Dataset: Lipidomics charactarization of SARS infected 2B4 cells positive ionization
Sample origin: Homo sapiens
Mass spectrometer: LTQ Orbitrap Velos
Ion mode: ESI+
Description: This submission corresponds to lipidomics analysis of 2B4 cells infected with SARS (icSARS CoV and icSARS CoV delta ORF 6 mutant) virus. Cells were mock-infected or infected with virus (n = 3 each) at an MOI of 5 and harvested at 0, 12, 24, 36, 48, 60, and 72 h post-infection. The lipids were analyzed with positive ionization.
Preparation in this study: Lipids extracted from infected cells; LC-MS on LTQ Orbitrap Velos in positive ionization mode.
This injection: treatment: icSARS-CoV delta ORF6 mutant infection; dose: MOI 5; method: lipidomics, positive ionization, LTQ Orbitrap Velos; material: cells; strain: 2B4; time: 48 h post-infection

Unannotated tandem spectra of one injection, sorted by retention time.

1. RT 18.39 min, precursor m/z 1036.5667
1001.572 100
601.366 15
801.444 15
673.420 14
401.240 9
873.473 9
1019.573 8
929.524 8
473.303 5

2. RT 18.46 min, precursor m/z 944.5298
926.714 100
927.540 96
833.491 81
549.435 67
703.385 61
793.463 59
909.543 22
493.199 21
885.531 20
569.462 17

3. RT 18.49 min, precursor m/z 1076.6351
913.571 100
713.447 97
513.356 75
1041.738 64
601.416 58
801.523 54
401.299 42
1059.742 21
313.312 21
729.299 19

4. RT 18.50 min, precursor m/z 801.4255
184.073 100
201.111 33
255.158 22
183.101 21
111.044 13
129.054 12
130.098 7
227.194 7
537.441 7
339.714 7

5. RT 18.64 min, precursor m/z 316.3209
106.061 100
298.362 19
255.216 6
260.165 4

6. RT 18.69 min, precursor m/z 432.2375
415.239 100
414.254 49
402.271 47
400.159 25
401.277 24
416.025 22
413.330 17
361.210 15
270.315 15
322.930 12

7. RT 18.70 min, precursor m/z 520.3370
377.108 100
503.293 29
194.998 12
150.961 9
291.187 9
165.010 6
283.036 6
209.041 5
502.531 5
335.208 4

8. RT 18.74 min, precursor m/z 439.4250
403.282 100
315.228 20
329.243 20
383.139 20
133.086 18
327.078 13
281.127 12
369.177 12
239.149 11
351.204 11

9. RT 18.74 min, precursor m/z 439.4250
422.360 100
403.281 55
352.303 28
421.289 22
383.198 15
239.122 10
240.134 8
369.202 7
376.306 4

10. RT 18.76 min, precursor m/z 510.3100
184.073 100
369.289 69
247.096 50
191.034 21
104.107 15
367.284 14
248.100 13
368.287 9
341.137 6
287.163 6

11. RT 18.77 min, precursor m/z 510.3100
369.270 100
367.282 23
368.274 20
492.348 11
493.344 7
183.997 6
247.048 6

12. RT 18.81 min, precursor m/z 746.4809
605.588 100
184.028 79
617.360 49
729.517 45
728.381 27
711.397 27
599.326 23
655.497 20
673.513 15
730.902 9

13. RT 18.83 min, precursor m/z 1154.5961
135.080 100
191.107 16
325.179 14
419.219 13
173.096 8
585.290 5
289.263 5
766.437 5
148.156 5
481.351 4

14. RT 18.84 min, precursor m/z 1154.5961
1137.636 100
1043.549 57
1119.570 45
987.543 33
703.417 32
1025.550 29
759.436 29
741.407 18
419.206 18
1003.569 18

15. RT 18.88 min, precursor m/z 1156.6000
1139.708 100
1121.566 48
1045.594 45
989.612 31
1027.628 24
988.582 15
704.474 14
760.470 11
1005.605 10
743.537 10

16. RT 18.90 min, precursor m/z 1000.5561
549.347 100
759.480 61
741.468 54
833.576 48
965.456 33
569.346 14
475.219 14
793.574 10
457.293 8
982.523 6

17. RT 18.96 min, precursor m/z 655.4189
637.425 100
599.323 25
259.130 17
581.460 12
638.146 10
184.018 7

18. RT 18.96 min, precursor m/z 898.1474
340.004 100
121.101 15
139.111 14

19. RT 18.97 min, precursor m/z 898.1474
524.153 100
339.989 13
542.127 12
881.081 9

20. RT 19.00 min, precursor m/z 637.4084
259.126 100
581.352 19
203.072 10
260.003 4

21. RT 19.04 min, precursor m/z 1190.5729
987.612 100
795.360 96
703.413 82
1079.503 73
1173.478 63
511.201 29
1172.613 19
1155.686 18
419.307 14
569.427 13

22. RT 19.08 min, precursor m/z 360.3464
360.350 100
298.330 81
304.288 63
342.299 24
324.338 9
343.258 5
122.070 5
299.288 4

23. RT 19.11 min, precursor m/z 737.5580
719.504 100
720.492 73
677.424 26
639.523 23
702.531 21
471.324 14
701.518 13
707.578 11
495.530 11
681.628 10

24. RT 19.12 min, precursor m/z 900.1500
526.143 100
524.121 85
525.145 26
883.007 23
339.964 14
342.047 12
544.113 11
542.097 11
640.545 5
340.964 4

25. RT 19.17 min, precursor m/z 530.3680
513.373 100
389.309 33
313.234 27
255.150 21
512.591 10
487.273 7

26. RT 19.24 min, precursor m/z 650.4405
633.477 100
184.005 72
307.237 40
632.748 10

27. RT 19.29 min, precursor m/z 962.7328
945.669 100
289.159 17
231.074 14
944.503 14
233.176 11
349.299 9
347.351 8
405.299 6
291.256 6
926.786 5

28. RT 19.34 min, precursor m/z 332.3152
284.272 100
122.042 95
314.284 77
315.313 7
118.118 6
74.043 5
296.235 5
270.310 5
313.269 4

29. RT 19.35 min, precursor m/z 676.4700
184.073 100
119.085 19
120.089 4

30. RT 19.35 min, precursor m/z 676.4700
603.384 100
659.445 89
547.313 66
546.305 48
184.016 38
602.428 36
641.478 33
658.440 17
585.395 16
564.307 11
